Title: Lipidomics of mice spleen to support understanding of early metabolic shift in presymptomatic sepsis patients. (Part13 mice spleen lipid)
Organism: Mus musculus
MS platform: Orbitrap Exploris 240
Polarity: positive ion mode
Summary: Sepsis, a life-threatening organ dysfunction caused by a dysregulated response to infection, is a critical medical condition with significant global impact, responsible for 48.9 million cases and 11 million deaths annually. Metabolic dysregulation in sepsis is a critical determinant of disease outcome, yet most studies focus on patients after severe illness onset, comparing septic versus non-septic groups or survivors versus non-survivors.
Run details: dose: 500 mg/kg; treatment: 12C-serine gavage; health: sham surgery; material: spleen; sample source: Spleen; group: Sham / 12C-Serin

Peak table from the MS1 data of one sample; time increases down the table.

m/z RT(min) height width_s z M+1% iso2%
991.187 13.04 5.6e5 7 1 64 34
1013.269 13.05 1.6e6 8 - - -
990.188 13.05 5.0e5 7 - - -
989.188 13.05 4.3e5 7 - - -
1026.283 13.06 9.2e5 8 1 97 88
967.211 13.06 4.1e5 7 - - -
760.464 13.06 2.0e5 18 1 44 -
814.633 13.07 2.0e6 16 1 68 18
969.209 13.07 4.0e5 7 1 64 44
720.554 13.07 3.4e5 7 1 48 -
1049.209 13.07 2.3e5 6 - - -
1072.234 13.08 4.1e5 7 1 96 81
730.575 13.08 2.9e5 9 1 48 -
1086.250 13.08 2.4e5 8 - - -
440.358 13.08 2.0e5 11 - - -
908.238 13.09 1.0e6 6 1 89 76
510.525 13.09 1.9e5 6 - - -
1105.262 13.09 1.7e5 7 - - -
610.541 13.11 1.1e6 5 1 41 -
1193.317 13.11 3.7e5 5 - - -
288.922 13.11 3.0e5 155 - - -
766.574 13.11 2.1e5 5 - - -
615.496 13.13 9.7e5 5 1 43 -
631.471 13.13 4.5e5 5 1 57 -
1256.188 13.13 2.8e5 4 - - -
1254.188 13.13 2.6e5 4 - - -
1060.255 13.13 2.3e5 5 - - -
1164.286 13.13 2.3e5 5 - - -
834.258 13.14 5.5e5 3 - - -
803.286 13.14 4.5e5 3 - - -
804.286 13.14 4.0e5 3 - - -
796.180 13.14 3.7e5 3 - - -
1312.250 13.14 2.8e5 4 - - -
496.421 13.14 2.7e5 10 - - -
753.559 13.14 2.6e5 6 - - -
1310.251 13.14 2.1e5 4 - - -
600.468 13.14 1.8e5 11 - - -
638.572 13.14 1.8e5 5 - - -
651.145 13.15 9.1e5 3 - - -
762.224 13.15 5.2e5 2 - - -
835.258 13.15 4.8e5 3 1 75 -
782.077 13.15 4.0e5 3 - - -
331.248 13.15 1.9e5 7 - - -
778.574 13.16 1.3e6 7 - - -
1252.284 13.16 7.8e5 3 - - -
1250.283 13.17 9.6e5 3 - - -
780.072 13.17 7.0e5 7 - - -
1191.316 13.17 5.7e5 9 - - -
468.389 13.17 4.4e5 12 - - -
774.568 13.18 1.7e6 5 - - -
762.558 13.18 1.2e6 5 - - -
752.556 13.18 1.2e6 5 - - -
847.621 13.18 1.0e6 7 - - -
732.543 13.18 9.4e5 3 - - -
371.101 13.18 8.9e5 4 - - -
821.601 13.18 8.8e5 5 - - -
724.533 13.18 7.6e5 7 - - -
741.545 13.18 6.4e5 7 - - -
1096.812 13.18 5.8e5 7 - - -
728.964 13.18 4.3e5 5 - - -
268.978 13.19 2.0e6 3 - - -
772.569 13.19 1.8e6 6 - - -
778.074 13.19 1.7e6 5 - - -
285.010 13.19 1.7e6 3 - - -
1073.114 13.19 1.7e6 3 3 253 -
756.635 13.19 1.5e6 4 - - -
756.554 13.19 1.5e6 6 - - -
890.662 13.19 1.3e6 5 1 76 -
787.077 13.19 1.1e6 6 - - -
790.956 13.19 1.1e6 6 - - -
825.105 13.19 1.0e6 10 2 96 -
227.450 13.19 1.0e6 4 - - -
801.589 13.19 1.0e6 13 - - -
778.616 13.19 1.0e6 4 - - -
268.580 13.19 9.7e5 3 - - -
812.595 13.19 9.5e5 8 - - -
268.081 13.19 9.4e5 4 - - -
797.586 13.19 9.3e5 3 - - -
438.379 13.19 9.2e5 5 - - -
784.075 13.19 9.1e5 5 2 95 -
844.620 13.19 9.1e5 7 - - -
268.073 13.19 9.1e5 3 - - -
759.563 13.19 9.0e5 14 - - -
268.331 13.19 8.3e5 4 - - -
1192.316 13.19 8.1e5 8 - - -
727.539 13.19 7.8e5 10 - - -
794.582 13.19 7.2e5 8 - - -
701.524 13.19 6.6e5 7 - - -
830.607 13.19 6.3e5 18 - - -
754.573 13.19 6.2e5 5 - - -
740.218 13.19 6.0e5 14 - - -
424.363 13.19 4.6e5 8 - - -
745.547 13.20 2.1e6 4 - - -
840.651 13.20 1.9e6 7 1 58 -
1134.256 13.20 1.8e6 4 1 92 -
785.578 13.20 1.6e6 3 - - -
781.575 13.20 1.5e6 4 1 64 -
863.630 13.20 1.3e6 2 - - -
743.546 13.20 1.2e6 7 - - -
789.078 13.20 1.1e6 7 2 86 -
803.589 13.20 8.8e5 12 - - -
798.586 13.20 8.7e5 6 - - -
832.610 13.20 8.7e5 10 - - -
1190.316 13.20 8.5e5 4 - - -
720.534 13.20 6.3e5 7 - - -
739.551 13.20 5.4e5 28 - - -
1037.269 13.21 1.8e6 6 - - -
794.458 13.21 1.5e6 6 - - -
768.553 13.21 1.5e6 6 1 70 -
779.576 13.21 1.1e6 7 - - -
805.089 13.21 9.1e5 3 2 114 -
805.215 13.22 1.4e6 5 - - -
1058.255 13.22 1.4e6 8 1 80 -
636.556 13.22 1.2e6 5 1 59 -
641.511 13.22 1.1e6 4 - - -
761.561 13.22 9.5e5 7 - - -
796.335 13.22 9.0e5 5 - - -
859.630 13.22 8.0e5 8 - - -
770.565 13.22 7.2e5 10 - - -
797.837 13.22 7.0e5 5 - - -
861.631 13.22 7.0e5 8 - - -
812.722 13.22 6.8e5 5 - - -
794.083 13.22 6.3e5 7 - - -
814.347 13.22 5.8e5 10 - - -
850.669 13.23 1.0e6 5 - - -
796.212 13.23 9.1e5 4 - - -
792.583 13.23 8.5e5 7 - - -
877.304 13.23 7.4e5 3 - - -
807.093 13.23 6.8e5 5 - - -
788.830 13.23 6.5e5 4 - - -
792.707 13.23 6.1e5 5 - - -
657.485 13.23 5.7e5 3 - - -
840.120 13.23 5.5e5 7 - - -
624.236 13.25 1.8e6 6 1 62 56
801.467 13.25 8.5e5 8 - - -
771.567 13.25 7.9e5 2 - - -
827.108 13.25 7.6e5 5 2 124 -
640.563 13.25 6.4e5 3 - - -
810.721 13.25 6.0e5 4 - - -
733.873 13.25 5.4e5 4 - - -
809.094 13.25 5.4e5 5 - - -
754.890 13.25 4.7e5 7 - - -
858.250 13.25 4.4e5 5 - - -
919.674 13.25 3.9e5 8 - - -
766.570 13.26 1.0e6 7 2 56 -
618.582 13.26 9.9e5 3 - - -
723.532 13.26 9.7e5 66 - - -
834.257 13.26 8.2e5 5 1 71 64
821.479 13.26 8.0e5 7 - - -
803.472 13.26 7.0e5 8 - - -
821.727 13.26 6.2e5 5 - - -
834.613 13.26 6.1e5 8 - - -
764.783 13.26 5.5e5 7 - - -
803.340 13.26 4.6e5 7 - - -
780.591 13.27 2.2e6 5 - - -
767.898 13.27 6.0e5 9 - - -
808.719 13.27 5.7e5 6 - - -
766.453 13.27 5.0e5 5 - - -
859.755 13.27 4.7e5 6 - - -
815.975 13.27 4.6e5 6 2 122 -
779.459 13.27 3.9e5 7 - - -
300.145 13.27 3.8e5 22 - - -
823.605 13.28 9.8e5 5 - - -
810.598 13.28 9.5e5 13 1 61 -
777.574 13.28 7.3e5 7 - - -
792.462 13.28 7.0e5 8 - - -
790.461 13.28 6.2e5 3 - - -
808.595 13.28 6.2e5 7 - - -
776.076 13.28 6.1e5 8 - - -
696.650 13.28 6.0e5 6 1 62 -
768.010 13.28 5.7e5 6 - - -
836.115 13.28 5.5e5 4 - - -
830.490 13.28 5.4e5 8 - - -
746.888 13.28 5.2e5 8 - - -
828.859 13.28 5.1e5 6 - - -
823.355 13.28 4.5e5 6 - - -
796.919 13.28 4.4e5 9 - - -
818.100 13.28 4.4e5 5 - - -
764.896 13.28 4.3e5 5 - - -
915.882 13.28 4.1e5 5 - - -
839.992 13.28 4.1e5 5 - - -
815.597 13.28 3.9e5 5 - - -
773.654 13.29 2.0e6 5 1 42 -
777.250 13.29 8.6e5 3 - - -
797.587 13.29 7.0e5 9 - - -
1297.344 13.29 6.5e5 3 1 105 70
751.558 13.29 6.1e5 15 - - -
782.355 13.29 5.9e5 5 - - -
843.370 13.29 5.6e5 5 - - -
780.797 13.29 5.6e5 5 - - -
785.800 13.29 5.5e5 5 - - -
835.990 13.29 5.1e5 5 - - -
780.909 13.29 5.1e5 5 - - -
837.865 13.29 5.0e5 6 - - -
763.007 13.29 4.9e5 7 - - -
782.574 13.29 4.8e5 5 - - -
830.861 13.29 4.8e5 6 - - -
804.970 13.29 4.7e5 5 - - -
1296.343 13.29 4.6e5 5 - - -
1155.106 13.29 4.6e5 5 - - -
817.726 13.29 4.5e5 5 - - -
797.713 13.29 4.5e5 3 - - -
810.472 13.29 4.4e5 8 - - -
805.034 13.29 4.4e5 9 - - -
923.679 13.29 4.4e5 6 - - -
772.070 13.29 4.0e5 7 - - -
371.240 13.29 4.0e5 21 - - -
763.228 13.29 3.8e5 4 - - -
740.437 13.29 3.7e5 5 - - -
848.997 13.29 3.4e5 5 - - -
745.329 13.29 3.0e5 4 - - -
813.684 13.30 2.0e6 5 1 56 -
775.908 13.30 9.6e5 3 3 172 -
822.603 13.30 9.2e5 5 - - -
812.349 13.30 6.9e5 7 - - -
782.467 13.30 6.1e5 5 - - -
776.017 13.30 5.9e5 6 - - -
819.854 13.30 5.8e5 7 - - -
806.850 13.30 5.1e5 8 - - -
787.246 13.30 4.8e5 5 - - -
1154.852 13.30 4.8e5 6 - - -
800.593 13.30 4.7e5 4 - - -
750.437 13.30 4.6e5 3 - - -
788.913 13.30 4.5e5 5 - - -
841.494 13.30 4.4e5 10 - - -
785.327 13.30 4.4e5 3 - - -
826.984 13.30 4.4e5 5 - - -
850.624 13.30 4.4e5 10 - - -
939.097 13.30 4.2e5 7 - - -
792.087 13.30 4.2e5 7 - - -
838.115 13.30 4.1e5 5 - - -
917.674 13.30 4.0e5 5 - - -
792.137 13.30 4.0e5 7 - - -
758.447 13.30 3.9e5 8 - - -
992.737 13.30 3.8e5 12 - - -
965.709 13.30 3.3e5 7 - - -
775.791 13.30 3.3e5 5 - - -
764.454 13.30 3.3e5 10 - - -
1006.735 13.30 2.6e5 5 - - -
772.583 13.31 1.3e6 5 1 34 -
806.600 13.31 1.0e6 9 1 39 -
783.910 13.31 7.8e5 5 - - -
776.617 13.31 7.6e5 5 - - -
788.579 13.31 7.5e5 5 - - -
825.232 13.31 6.5e5 6 - - -
772.681 13.31 6.0e5 6 - - -
834.117 13.31 5.0e5 9 - - -
799.467 13.31 4.8e5 5 - - -
814.223 13.31 4.7e5 7 - - -
850.500 13.31 4.5e5 4 - - -
813.850 13.31 4.4e5 5 - - -
872.391 13.31 4.4e5 3 - - -
771.123 13.31 4.4e5 9 - - -
939.301 13.31 4.1e5 3 - - -
784.578 13.31 4.1e5 8 2 103 -
791.914 13.31 4.0e5 6 - - -
1140.342 13.31 3.9e5 10 - - -
822.938 13.31 3.9e5 5 - - -
786.956 13.31 3.7e5 3 - - -
879.650 13.31 3.6e5 6 - - -
1169.366 13.31 3.6e5 5 - - -
946.693 13.31 3.5e5 5 - - -
757.559 13.31 3.4e5 12 - - -
790.695 13.31 3.4e5 3 - - -
749.552 13.31 2.8e5 5 - - -
819.604 13.32 8.3e5 8 - - -
854.128 13.32 6.6e5 5 - - -
777.462 13.32 6.5e5 3 - - -
793.697 13.32 5.5e5 4 - - -
779.128 13.32 5.4e5 6 - - -
819.486 13.32 5.1e5 7 - - -
852.250 13.32 5.0e5 6 - - -
784.133 13.32 4.7e5 5 - - -
819.725 13.32 4.6e5 5 - - -
854.252 13.32 4.5e5 5 - - -
779.020 13.32 4.2e5 5 - - -
787.469 13.32 4.2e5 7 - - -
821.108 13.32 4.2e5 5 - - -
813.602 13.32 4.2e5 5 2 120 -
803.259 13.32 4.0e5 9 - - -
826.735 13.32 4.0e5 7 - - -
847.001 13.32 4.0e5 4 - - -
795.840 13.32 4.0e5 3 - - -
801.342 13.32 3.7e5 5 - - -
774.351 13.32 3.4e5 4 - - -
950.505 13.32 3.3e5 7 - - -
777.691 13.32 3.3e5 6 - - -
795.257 13.33 6.3e5 7 - - -
771.014 13.33 6.3e5 5 - - -
814.599 13.33 6.2e5 7 - - -
835.617 13.33 5.7e5 13 - - -
806.481 13.33 5.6e5 8 - - -
1198.386 13.33 5.1e5 5 - - -
848.620 13.33 5.0e5 9 - - -
813.976 13.33 5.0e5 5 - - -
843.246 13.33 4.6e5 6 - - -
769.234 13.33 4.4e5 6 - - -
830.363 13.33 4.3e5 4 - - -
854.004 13.33 4.1e5 5 - - -
809.817 13.33 3.9e5 6 - - -
764.673 13.33 3.9e5 7 - - -
856.255 13.33 3.7e5 4 - - -
799.921 13.33 3.6e5 5 - - -
821.358 13.33 3.4e5 4 - - -
877.645 13.33 3.1e5 6 - - -
756.448 13.33 3.1e5 3 - - -
1001.288 13.33 2.7e5 9 - - -
644.598 13.34 7.5e5 4 1 53 -
848.746 13.34 6.3e5 6 - - -
666.580 13.34 4.6e5 3 - - -
782.243 13.34 4.6e5 6 - - -
804.930 13.34 4.6e5 6 - - -
927.690 13.34 4.2e5 8 - - -
636.556 13.34 4.2e5 3 - - -
798.368 13.34 4.0e5 3 - - -
798.476 13.34 3.9e5 7 - - -
1082.301 13.34 3.9e5 3 - - -
641.512 13.34 3.7e5 3 - - -
962.715 13.34 3.7e5 7 - - -
846.744 13.34 3.6e5 7 - - -
774.125 13.34 3.6e5 5 - - -
843.119 13.34 3.6e5 7 - - -
828.484 13.34 3.0e5 7 - - -
1198.636 13.34 2.6e5 7 - - -
605.585 13.35 1.1e6 4 1 38 -
626.514 13.35 9.7e5 4 1 41 -
798.257 13.35 5.2e5 5 - - -
950.705 13.35 4.5e5 9 - - -
785.248 13.35 4.0e5 6 - - -
823.107 13.35 3.7e5 3 - - -
962.316 13.35 3.6e5 7 - - -
824.861 13.35 3.5e5 3 - - -
743.441 13.35 3.3e5 3 - - -
835.738 13.35 3.1e5 3 - - -
837.617 13.37 5.6e5 9 - - -
985.731 13.37 5.4e5 6 - - -
570.547 13.37 4.6e5 3 - - -
828.652 13.37 4.5e5 6 - - -
888.653 13.37 4.0e5 11 - - -
762.562 13.37 4.0e5 9 - - -
764.344 13.37 3.8e5 6 - - -
965.302 13.37 3.7e5 3 - - -
974.125 13.37 3.6e5 7 - - -
780.466 13.37 2.8e5 5 - - -
833.611 13.38 7.7e5 4 - - -
817.603 13.38 7.1e5 11 - - -
775.573 13.38 5.7e5 8 - - -
892.298 13.38 5.6e5 3 - - -
997.341 13.38 5.1e5 3 - - -
833.952 13.38 5.1e5 3 - - -
836.953 13.38 4.7e5 4 - - -
767.678 13.38 4.5e5 7 - - -
973.923 13.38 4.5e5 5 - - -
894.294 13.38 4.3e5 3 - - -
787.026 13.38 4.1e5 6 - - -
824.449 13.38 3.6e5 7 - - -
856.632 13.38 2.8e5 6 - - -
304.300 13.38 2.5e5 14 - - -
814.777 13.38 2.4e5 8 - - -
565.567 13.39 1.4e6 8 1 44 -
638.656 13.39 1.3e6 8 1 46 -
1065.133 13.39 6.7e5 5 1 105 98
1008.950 13.39 5.9e5 3 - - -
843.623 13.39 5.8e5 12 - - -
788.471 13.39 4.9e5 5 - - -
1176.296 13.39 4.9e5 5 - - -
1020.557 13.39 4.6e5 7 - - -
824.280 13.39 4.5e5 4 - - -
794.921 13.39 4.3e5 7 - - -
848.513 13.39 4.3e5 8 - - -
997.142 13.39 4.3e5 3 - - -
778.579 13.39 4.2e5 9 - - -
997.541 13.39 3.9e5 5 - - -
973.718 13.39 3.8e5 11 - - -
825.609 13.39 3.7e5 6 - - -
809.598 13.39 3.6e5 5 - - -
974.326 13.39 3.6e5 6 - - -
746.559 13.39 3.6e5 5 - - -
1242.167 13.39 3.1e5 7 - - -
985.531 13.39 2.7e5 7 - - -
843.962 13.39 2.6e5 5 - - -
790.138 13.39 2.6e5 5 - - -
1133.274 13.39 2.5e5 5 - - -
1169.114 13.39 2.4e5 6 - - -
1256.679 13.39 2.3e5 7 2 99 -
1086.250 13.40 1.6e6 5 1 102 100
758.222 13.40 1.5e6 3 1 76 52
1051.154 13.40 1.2e6 5 1 66 38
1050.154 13.40 9.6e5 5 - - -
802.632 13.40 6.4e5 7 1 50 -
1008.748 13.40 6.0e5 4 - - -
1178.295 13.40 5.9e5 5 - - -
1027.182 13.40 4.5e5 5 1 81 92
831.611 13.40 4.2e5 3 - - -
985.936 13.40 3.9e5 5 - - -
1256.184 13.40 3.4e5 9 1 68 -
1227.909 13.40 3.3e5 5 - - -
886.524 13.40 3.2e5 3 - - -
770.605 13.40 2.8e5 5 - - -
997.745 13.40 2.6e5 5 - - -
